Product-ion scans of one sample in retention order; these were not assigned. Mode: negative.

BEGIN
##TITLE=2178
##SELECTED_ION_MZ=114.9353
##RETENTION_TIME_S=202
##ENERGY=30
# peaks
114.9354  1.000 / 71.0492  0.115 / 97.0284  0.016 / 59.0127  0.011 / 97.9304  0.007
END

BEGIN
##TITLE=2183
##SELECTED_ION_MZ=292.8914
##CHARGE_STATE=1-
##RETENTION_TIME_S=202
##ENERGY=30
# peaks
274.8808  1.000 / 292.8914  0.231 / 232.9244  0.204
END

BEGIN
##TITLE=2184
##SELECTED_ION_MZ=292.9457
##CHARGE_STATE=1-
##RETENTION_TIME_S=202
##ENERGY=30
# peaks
274.8808  1.000 / 232.9244  0.207
END

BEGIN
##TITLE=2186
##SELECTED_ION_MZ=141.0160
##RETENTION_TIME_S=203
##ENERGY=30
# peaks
59.0127  1.000 / 141.0198  0.556 / 96.9584  0.044
END

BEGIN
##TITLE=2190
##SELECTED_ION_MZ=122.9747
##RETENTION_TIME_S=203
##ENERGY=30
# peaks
122.9748  1.000 / 79.9563  0.663 / 94.9798  0.605 / 64.9692  0.021 / 59.0127  0.011 / 98.1362  0.008 /
91.0336  0.008
END

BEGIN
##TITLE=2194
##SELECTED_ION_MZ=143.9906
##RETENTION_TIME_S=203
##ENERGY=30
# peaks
61.9873  1.000 / 126.0189  0.069 / 89.0910  0.061
END

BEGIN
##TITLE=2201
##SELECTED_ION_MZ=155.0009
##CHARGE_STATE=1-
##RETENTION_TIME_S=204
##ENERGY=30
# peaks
59.0128  1.000 / 58.9834  0.021 / 136.9359  0.017 / 59.0412  0.011
END

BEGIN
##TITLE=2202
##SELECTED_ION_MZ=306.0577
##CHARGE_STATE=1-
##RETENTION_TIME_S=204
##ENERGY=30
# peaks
61.9872  1.000 / 61.9557  0.015
END

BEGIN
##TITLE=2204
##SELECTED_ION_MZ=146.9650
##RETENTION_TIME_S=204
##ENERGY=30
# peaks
61.9873  1.000 / 57.9746  0.053 / 67.9142  0.020 / 140.9416  0.019 / 61.9556  0.016
END

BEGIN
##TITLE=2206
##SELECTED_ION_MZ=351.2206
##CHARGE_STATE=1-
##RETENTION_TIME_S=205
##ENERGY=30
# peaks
255.2328  1.000 / 351.2179  0.477 / 332.8441  0.080 / 269.2487  0.070 / 137.0348  0.066 / 274.8812  0.055 /
269.2124  0.048 / 61.9873  0.046 / 292.8926  0.025 / 254.9066  0.025 / 226.9787  0.024 / 117.0546  0.021 /
116.9279  0.019 / 247.1027  0.017
END

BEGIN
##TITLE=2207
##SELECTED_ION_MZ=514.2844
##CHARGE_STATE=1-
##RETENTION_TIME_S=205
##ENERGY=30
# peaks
514.2845  1.000 / 513.5274  0.006
END

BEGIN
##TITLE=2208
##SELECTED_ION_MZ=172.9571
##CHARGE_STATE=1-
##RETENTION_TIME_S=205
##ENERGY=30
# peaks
154.9466  1.000 / 172.9573  0.141 / 76.9688  0.011
END

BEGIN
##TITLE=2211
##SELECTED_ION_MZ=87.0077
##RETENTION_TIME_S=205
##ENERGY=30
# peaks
87.0078  1.000 / 59.0127  0.055
END

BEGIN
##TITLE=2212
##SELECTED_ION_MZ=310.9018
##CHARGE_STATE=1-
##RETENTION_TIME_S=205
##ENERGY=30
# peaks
274.8807  1.000 / 292.8913  0.585 / 232.9243  0.017
END

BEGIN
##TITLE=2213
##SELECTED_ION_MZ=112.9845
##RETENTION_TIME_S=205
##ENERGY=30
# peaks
68.9946  1.000 / 112.9845  0.084
END

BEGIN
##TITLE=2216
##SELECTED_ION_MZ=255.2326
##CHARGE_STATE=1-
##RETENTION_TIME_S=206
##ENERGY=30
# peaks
255.2329  1.000 / 154.9465  0.122 / 172.9572  0.122 / 175.0241  0.040 / 194.9392  0.022 / 176.9285  0.010 /
61.9873  0.009 / 212.0825  0.007 / 236.8958  0.006
END

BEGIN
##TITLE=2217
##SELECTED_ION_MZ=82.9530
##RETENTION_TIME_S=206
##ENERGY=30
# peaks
82.9531  1.000 / 66.9581  0.036
END

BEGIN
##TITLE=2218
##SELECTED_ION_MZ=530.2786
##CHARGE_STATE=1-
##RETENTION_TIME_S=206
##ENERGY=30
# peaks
530.2798  1.000 / 256.2341  0.081 / 420.2934  0.077 / 146.9646  0.076 / 511.9046  0.073 / 61.9873  0.072 /
85.8857  0.070 / 292.3437  0.070 / 377.2427  0.068 / 65.9971  0.061
END

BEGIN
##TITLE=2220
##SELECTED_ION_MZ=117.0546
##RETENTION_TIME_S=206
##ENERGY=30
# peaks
99.9248  1.000 / 117.0548  0.712 / 59.0128  0.638 / 71.0492  0.377 / 73.0285  0.211
END

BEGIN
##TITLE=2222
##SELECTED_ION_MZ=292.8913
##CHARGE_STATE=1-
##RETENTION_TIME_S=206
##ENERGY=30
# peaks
274.8809  1.000 / 292.8915  0.232 / 232.9245  0.201
END

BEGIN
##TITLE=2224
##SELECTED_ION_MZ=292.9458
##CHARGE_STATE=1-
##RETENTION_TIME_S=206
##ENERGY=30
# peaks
274.8810  1.000 / 232.9245  0.204
END

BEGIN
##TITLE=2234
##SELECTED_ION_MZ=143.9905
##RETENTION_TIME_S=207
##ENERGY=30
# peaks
61.9872  1.000 / 134.1612  0.059 / 89.8759  0.047
END

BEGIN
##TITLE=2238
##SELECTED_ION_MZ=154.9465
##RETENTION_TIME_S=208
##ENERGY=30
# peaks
59.0128  1.000 / 154.9466  0.250 / 136.9359  0.016 / 58.9835  0.013
END

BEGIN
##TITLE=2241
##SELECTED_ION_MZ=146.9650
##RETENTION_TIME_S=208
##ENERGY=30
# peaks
61.9872  1.000 / 146.9655  0.029 / 72.8796  0.023 / 113.0062  0.021 / 95.9116  0.020 / 77.8957  0.020 /
62.0197  0.019 / 53.9607  0.019 / 55.9102  0.019
END

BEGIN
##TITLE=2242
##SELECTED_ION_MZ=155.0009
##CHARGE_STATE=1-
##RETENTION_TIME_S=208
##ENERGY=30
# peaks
59.0127  1.000 / 136.9358  0.016
END

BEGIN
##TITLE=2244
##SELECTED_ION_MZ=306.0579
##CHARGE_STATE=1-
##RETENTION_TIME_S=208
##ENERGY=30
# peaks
61.9872  1.000 / 61.9556  0.013
END

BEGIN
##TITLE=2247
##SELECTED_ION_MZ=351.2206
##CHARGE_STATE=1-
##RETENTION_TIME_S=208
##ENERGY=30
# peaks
255.2330  1.000 / 351.2176  0.414 / 137.0349  0.071 / 332.8451  0.071 / 269.2484  0.060 / 269.2127  0.052 /
274.8810  0.047 / 292.8924  0.046 / 116.9276  0.032 / 61.9874  0.031 / 314.8732  0.025 / 117.0548  0.024 /
283.2639  0.021 / 254.9060  0.019
END

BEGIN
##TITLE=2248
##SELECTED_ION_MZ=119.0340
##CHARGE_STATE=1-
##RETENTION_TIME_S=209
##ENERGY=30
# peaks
79.9563  1.000 / 61.9873  0.163 / 94.0286  0.146 / 112.8810  0.106
END

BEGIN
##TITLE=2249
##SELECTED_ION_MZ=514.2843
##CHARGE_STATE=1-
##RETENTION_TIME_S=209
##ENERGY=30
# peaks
514.2845  1.000 / 513.5287  0.005
END

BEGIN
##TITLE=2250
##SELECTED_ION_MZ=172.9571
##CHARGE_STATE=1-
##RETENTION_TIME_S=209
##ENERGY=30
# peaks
154.9465  1.000 / 172.9572  0.142 / 76.9688  0.012 / 155.9460  0.011
END

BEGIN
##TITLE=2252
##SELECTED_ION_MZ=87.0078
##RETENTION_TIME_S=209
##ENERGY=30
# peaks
87.0077  1.000 / 59.0128  0.040 / 54.9054  0.031
END

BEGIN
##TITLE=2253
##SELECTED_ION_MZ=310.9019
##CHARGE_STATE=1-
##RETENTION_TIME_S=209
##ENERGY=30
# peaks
274.8809  1.000 / 292.8914  0.580 / 232.9246  0.016
END

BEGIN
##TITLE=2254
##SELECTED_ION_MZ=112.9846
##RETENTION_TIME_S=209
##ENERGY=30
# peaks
68.9947  1.000 / 112.9847  0.100
END

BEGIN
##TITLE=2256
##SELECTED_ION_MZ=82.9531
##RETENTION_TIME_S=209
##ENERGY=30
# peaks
82.9531  1.000 / 66.9581  0.041
END

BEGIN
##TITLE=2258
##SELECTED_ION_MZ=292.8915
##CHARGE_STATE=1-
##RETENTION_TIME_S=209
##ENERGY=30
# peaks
274.8809  1.000 / 292.8914  0.232 / 232.9244  0.212
END

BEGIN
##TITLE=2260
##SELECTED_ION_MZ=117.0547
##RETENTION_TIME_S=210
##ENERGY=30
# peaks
99.9248  1.000 / 117.0547  0.639 / 59.0127  0.463 / 71.0492  0.434 / 73.0284  0.231
END

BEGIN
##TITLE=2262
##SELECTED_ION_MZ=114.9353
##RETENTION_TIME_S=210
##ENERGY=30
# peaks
114.9354  1.000 / 71.0491  0.171 / 97.0285  0.031 / 59.0128  0.013 / 97.9305  0.010 / 69.0335  0.005
END

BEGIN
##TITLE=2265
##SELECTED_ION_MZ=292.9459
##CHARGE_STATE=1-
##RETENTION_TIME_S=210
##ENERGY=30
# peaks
274.8809  1.000 / 232.9245  0.209
END

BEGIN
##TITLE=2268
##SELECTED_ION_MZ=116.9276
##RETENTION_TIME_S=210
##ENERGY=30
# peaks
116.9275  1.000 / 99.9247  0.112 / 59.0127  0.049 / 71.0491  0.042 / 73.0284  0.024
END

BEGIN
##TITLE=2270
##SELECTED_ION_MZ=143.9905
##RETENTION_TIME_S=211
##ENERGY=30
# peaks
61.9872  1.000 / 94.0008  0.055
END

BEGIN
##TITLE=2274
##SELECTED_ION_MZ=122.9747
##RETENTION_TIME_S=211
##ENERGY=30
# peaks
122.9748  1.000 / 79.9564  0.606 / 94.9799  0.584 / 64.9692  0.024 / 59.0128  0.012 / 114.0229  0.009 /
94.0907  0.007
END

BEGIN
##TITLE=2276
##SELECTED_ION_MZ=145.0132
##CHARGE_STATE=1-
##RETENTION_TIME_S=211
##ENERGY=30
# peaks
121.9029  1.000 / 145.0145  0.943 / 99.9744  0.859 / 73.9363  0.853 / 52.0054  0.842 / 84.8772  0.837 /
71.0488  0.827 / 75.1005  0.818 / 68.0012  0.817
END

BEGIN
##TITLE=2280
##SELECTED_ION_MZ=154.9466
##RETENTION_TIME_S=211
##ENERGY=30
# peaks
59.0128  1.000 / 154.9466  0.248 / 58.9834  0.016 / 136.9359  0.015
END

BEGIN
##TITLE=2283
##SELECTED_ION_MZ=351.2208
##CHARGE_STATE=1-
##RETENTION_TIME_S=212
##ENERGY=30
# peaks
255.2329  1.000 / 351.2176  0.415 / 332.8438  0.093 / 137.0347  0.075 / 274.8807  0.064 / 292.8914  0.056 /
269.2124  0.054 / 269.2491  0.052 / 228.2091  0.034 / 314.8740  0.032 / 308.8542  0.022 / 300.0547  0.019 /
61.9873  0.018 / 171.9504  0.018
END

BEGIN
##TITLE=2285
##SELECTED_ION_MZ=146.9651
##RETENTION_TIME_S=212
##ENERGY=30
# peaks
61.9873  1.000 / 146.9648  0.038 / 57.9747  0.024 / 121.1071  0.023 / 61.9557  0.021 / 135.8527  0.021
END

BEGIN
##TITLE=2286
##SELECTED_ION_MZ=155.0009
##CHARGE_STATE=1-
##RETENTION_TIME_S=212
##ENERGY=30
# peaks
59.0128  1.000 / 136.9359  0.020 / 58.9834  0.011
END

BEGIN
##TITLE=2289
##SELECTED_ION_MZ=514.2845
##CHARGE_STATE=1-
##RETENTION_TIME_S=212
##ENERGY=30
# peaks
514.2842  1.000
END

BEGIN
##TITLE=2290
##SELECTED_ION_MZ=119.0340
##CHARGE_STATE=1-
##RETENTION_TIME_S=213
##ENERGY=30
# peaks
79.9562  1.000 / 80.9555  0.118 / 59.0625  0.084 / 74.9750  0.083 / 81.8784  0.078 / 57.0572  0.078 /
60.9294  0.074
END

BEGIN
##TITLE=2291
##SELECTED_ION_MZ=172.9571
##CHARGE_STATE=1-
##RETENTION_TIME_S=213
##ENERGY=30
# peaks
154.9465  1.000 / 172.9571  0.134 / 76.9689  0.011 / 154.8219  0.011
END

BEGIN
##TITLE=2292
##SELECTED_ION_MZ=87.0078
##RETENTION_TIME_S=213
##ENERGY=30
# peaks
87.0077  1.000 / 59.0129  0.046 / 67.6344  0.026 / 58.3297  0.025 / 76.4171  0.024 / 62.0965  0.023
END

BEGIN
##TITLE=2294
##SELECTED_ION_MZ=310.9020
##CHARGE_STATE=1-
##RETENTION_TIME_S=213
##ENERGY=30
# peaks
274.8809  1.000 / 292.8914  0.548 / 232.9246  0.019
END

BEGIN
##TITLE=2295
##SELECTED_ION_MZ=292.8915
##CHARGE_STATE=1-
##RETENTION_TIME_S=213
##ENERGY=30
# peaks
274.8809  1.000 / 292.8915  0.227 / 232.9244  0.198
END

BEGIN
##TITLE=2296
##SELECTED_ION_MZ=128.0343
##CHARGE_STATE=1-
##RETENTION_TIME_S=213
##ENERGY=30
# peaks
128.0343  1.000 / 79.9563  0.065 / 85.8814  0.050 / 101.1394  0.049 / 71.8863  0.046 / 80.9148  0.044 /
58.9580  0.042
END

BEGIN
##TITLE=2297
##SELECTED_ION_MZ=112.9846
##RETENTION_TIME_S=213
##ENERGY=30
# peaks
68.9947  1.000 / 112.9845  0.081 / 68.9575  0.018 / 85.0285  0.018
END

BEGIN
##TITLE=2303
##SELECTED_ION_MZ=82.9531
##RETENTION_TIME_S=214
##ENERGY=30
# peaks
82.9531  1.000 / 66.9581  0.037
END

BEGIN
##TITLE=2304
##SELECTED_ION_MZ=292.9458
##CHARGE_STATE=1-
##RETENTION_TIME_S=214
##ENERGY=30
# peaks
274.8809  1.000 / 232.9243  0.207
END

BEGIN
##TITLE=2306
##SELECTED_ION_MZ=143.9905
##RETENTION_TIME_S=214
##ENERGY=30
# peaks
61.9872  1.000 / 84.9975  0.054 / 59.0617  0.053 / 91.0953  0.050
END

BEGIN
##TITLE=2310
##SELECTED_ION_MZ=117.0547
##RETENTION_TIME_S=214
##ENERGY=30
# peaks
99.9247  1.000 / 117.0547  0.482 / 71.0491  0.334 / 59.0127  0.279 / 73.0284  0.205
END

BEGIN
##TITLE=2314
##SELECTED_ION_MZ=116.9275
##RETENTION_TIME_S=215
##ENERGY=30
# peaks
116.9276  1.000 / 99.9247  0.106 / 71.0491  0.040 / 59.0127  0.034 / 73.0284  0.024
END

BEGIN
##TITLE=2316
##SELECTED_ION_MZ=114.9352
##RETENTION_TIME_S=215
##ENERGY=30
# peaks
114.9354  1.000 / 71.0491  0.193 / 97.0284  0.031 / 59.0128  0.018 / 97.9304  0.011
END

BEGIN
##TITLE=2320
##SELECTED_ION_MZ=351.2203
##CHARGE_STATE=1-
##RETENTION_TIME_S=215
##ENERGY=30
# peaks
255.2328  1.000 / 351.2176  0.410 / 137.0348  0.111 / 332.8448  0.085 / 269.2491  0.074 / 269.2122  0.060 /
274.8809  0.048 / 292.8919  0.033 / 61.9873  0.032 / 194.9391  0.021 / 116.9279  0.020 / 59.0127  0.019 /
308.8534  0.019 / 96.9589  0.018
END

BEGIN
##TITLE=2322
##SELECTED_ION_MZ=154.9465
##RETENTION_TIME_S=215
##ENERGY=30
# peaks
59.0128  1.000 / 154.9466  0.236 / 58.9835  0.018 / 136.9359  0.012
END

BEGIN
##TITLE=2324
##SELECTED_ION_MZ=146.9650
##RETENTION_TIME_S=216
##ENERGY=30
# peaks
61.9872  1.000 / 57.9746  0.037 / 61.9556  0.026 / 117.0665  0.021 / 121.8607  0.020 / 102.8583  0.019 /
138.0932  0.019
END

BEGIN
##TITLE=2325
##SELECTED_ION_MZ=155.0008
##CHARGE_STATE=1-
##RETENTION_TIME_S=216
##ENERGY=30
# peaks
59.0127  1.000 / 58.9834  0.017 / 136.9358  0.015
END

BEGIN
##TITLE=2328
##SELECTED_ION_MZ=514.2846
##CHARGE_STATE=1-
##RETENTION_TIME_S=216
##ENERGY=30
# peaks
514.2844  1.000
END

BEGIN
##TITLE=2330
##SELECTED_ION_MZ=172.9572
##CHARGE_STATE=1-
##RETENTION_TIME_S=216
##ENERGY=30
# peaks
154.9466  1.000 / 172.9572  0.141 / 76.9689  0.012 / 154.8219  0.011
END

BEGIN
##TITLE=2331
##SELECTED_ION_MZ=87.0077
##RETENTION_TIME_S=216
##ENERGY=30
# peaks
87.0077  1.000 / 59.0128  0.067 / 73.0582  0.030
END

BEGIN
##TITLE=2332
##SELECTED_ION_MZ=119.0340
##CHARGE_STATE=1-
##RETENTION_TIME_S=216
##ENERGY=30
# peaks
79.9563  1.000 / 81.9521  0.110 / 70.0866  0.102 / 83.0268  0.085
END

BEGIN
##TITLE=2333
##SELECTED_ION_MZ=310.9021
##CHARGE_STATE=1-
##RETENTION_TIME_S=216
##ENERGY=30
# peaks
274.8808  1.000 / 292.8914  0.536 / 232.9242  0.017
END

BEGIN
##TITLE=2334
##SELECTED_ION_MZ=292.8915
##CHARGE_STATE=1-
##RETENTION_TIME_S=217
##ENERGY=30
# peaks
274.8809  1.000 / 232.9244  0.226 / 292.8914  0.222
END

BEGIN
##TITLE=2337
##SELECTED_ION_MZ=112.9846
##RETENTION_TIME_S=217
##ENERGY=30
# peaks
68.9947  1.000 / 112.9846  0.083 / 68.9577  0.020 / 95.9512  0.011 / 85.0284  0.011
END

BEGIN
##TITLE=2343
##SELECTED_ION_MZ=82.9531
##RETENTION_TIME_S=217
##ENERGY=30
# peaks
82.9532  1.000 / 66.9582  0.039
END

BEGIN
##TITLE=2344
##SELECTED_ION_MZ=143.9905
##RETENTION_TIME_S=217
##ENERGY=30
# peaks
61.9872  1.000 / 122.8471  0.055
END

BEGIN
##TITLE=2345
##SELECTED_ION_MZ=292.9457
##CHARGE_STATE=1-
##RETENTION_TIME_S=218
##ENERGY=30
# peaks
274.8809  1.000 / 232.9244  0.223
END

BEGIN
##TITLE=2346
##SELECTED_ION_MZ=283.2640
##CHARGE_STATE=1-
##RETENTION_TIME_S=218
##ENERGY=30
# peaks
283.2642  1.000 / 283.1110  0.014
END

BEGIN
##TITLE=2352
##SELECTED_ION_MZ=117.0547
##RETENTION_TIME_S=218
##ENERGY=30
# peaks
99.9248  1.000 / 117.0548  0.384 / 71.0492  0.266 / 73.0285  0.190 / 59.0128  0.172
END

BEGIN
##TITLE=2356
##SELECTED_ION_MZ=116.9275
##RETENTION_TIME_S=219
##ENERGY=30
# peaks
116.9277  1.000 / 99.9248  0.113 / 71.0491  0.031 / 59.0127  0.028 / 73.0284  0.027
END

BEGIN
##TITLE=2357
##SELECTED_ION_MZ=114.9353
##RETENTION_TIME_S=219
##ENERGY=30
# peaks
114.9354  1.000 / 71.0491  0.138 / 97.0285  0.022 / 59.0127  0.016
END

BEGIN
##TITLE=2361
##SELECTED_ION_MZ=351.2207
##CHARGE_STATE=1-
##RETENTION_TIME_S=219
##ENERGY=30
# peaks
255.2328  1.000 / 351.2173  0.344 / 137.0347  0.132 / 332.8452  0.092 / 269.2484  0.080 / 274.8805  0.063 /
292.8911  0.058 / 269.2121  0.054 / 61.9873  0.035 / 116.9274  0.022 / 117.0548  0.020 / 194.9392  0.020 /
176.9278  0.019 / 309.2626  0.018
END

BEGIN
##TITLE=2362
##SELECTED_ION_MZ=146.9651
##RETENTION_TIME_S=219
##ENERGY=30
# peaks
61.9872  1.000 / 57.9746  0.045 / 71.0913  0.024 / 95.9636  0.023 / 62.0182  0.022 / 56.9400  0.022
END

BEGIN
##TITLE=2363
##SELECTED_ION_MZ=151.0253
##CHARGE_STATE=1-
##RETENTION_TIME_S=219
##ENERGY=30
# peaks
151.0253  1.000 / 108.0193  0.133
END

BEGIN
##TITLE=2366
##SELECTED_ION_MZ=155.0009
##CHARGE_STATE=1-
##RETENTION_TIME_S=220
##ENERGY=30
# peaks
59.0128  1.000 / 58.9834  0.017 / 136.9358  0.017 / 59.0414  0.012
END

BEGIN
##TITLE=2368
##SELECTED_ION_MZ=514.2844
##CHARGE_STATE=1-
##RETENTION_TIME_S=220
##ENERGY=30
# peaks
514.2843  1.000
END

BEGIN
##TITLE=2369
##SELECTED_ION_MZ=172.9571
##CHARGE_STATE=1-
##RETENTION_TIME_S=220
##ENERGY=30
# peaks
154.9465  1.000 / 172.9572  0.139 / 76.9688  0.011 / 155.9459  0.010
END

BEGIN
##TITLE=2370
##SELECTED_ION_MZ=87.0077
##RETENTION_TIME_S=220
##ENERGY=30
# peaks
87.0077  1.000 / 59.0127  0.057 / 58.9444  0.025
END

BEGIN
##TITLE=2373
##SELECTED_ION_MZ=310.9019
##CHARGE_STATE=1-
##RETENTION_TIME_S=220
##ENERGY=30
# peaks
274.8810  1.000 / 292.8916  0.549 / 232.9245  0.018
END

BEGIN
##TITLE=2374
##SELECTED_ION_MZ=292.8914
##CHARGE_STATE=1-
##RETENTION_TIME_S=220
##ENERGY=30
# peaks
274.8810  1.000 / 292.8915  0.227 / 232.9245  0.198
END

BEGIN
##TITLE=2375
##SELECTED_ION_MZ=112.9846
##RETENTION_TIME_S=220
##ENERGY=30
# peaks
68.9947  1.000 / 112.9845  0.077
END

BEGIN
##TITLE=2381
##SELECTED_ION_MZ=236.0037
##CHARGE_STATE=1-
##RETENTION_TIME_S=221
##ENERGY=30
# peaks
151.0252  1.000 / 61.9872  0.700 / 59.0127  0.052 / 217.9091  0.044 / 142.9978  0.015
END

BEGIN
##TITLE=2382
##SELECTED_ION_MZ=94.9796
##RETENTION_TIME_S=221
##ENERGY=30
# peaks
76.9689  1.000 / 94.9796  0.710 / 79.9563  0.077
END

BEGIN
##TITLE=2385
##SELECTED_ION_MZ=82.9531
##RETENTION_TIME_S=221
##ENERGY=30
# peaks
82.9532  1.000 / 66.9582  0.037
END

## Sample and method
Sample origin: Mus musculus
MS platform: Thermo Q Exactive HF-X Orbitrap
Study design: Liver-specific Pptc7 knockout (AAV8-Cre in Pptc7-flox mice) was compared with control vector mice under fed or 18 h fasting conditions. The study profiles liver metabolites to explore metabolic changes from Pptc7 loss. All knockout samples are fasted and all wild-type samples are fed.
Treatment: fasting 18 h
Extract: acetonitrile/methanol/water 4/4/2
Material: Liver
Genotype: hepatic Pptc7 knockout
Method: HILIC negative mode
Dataset: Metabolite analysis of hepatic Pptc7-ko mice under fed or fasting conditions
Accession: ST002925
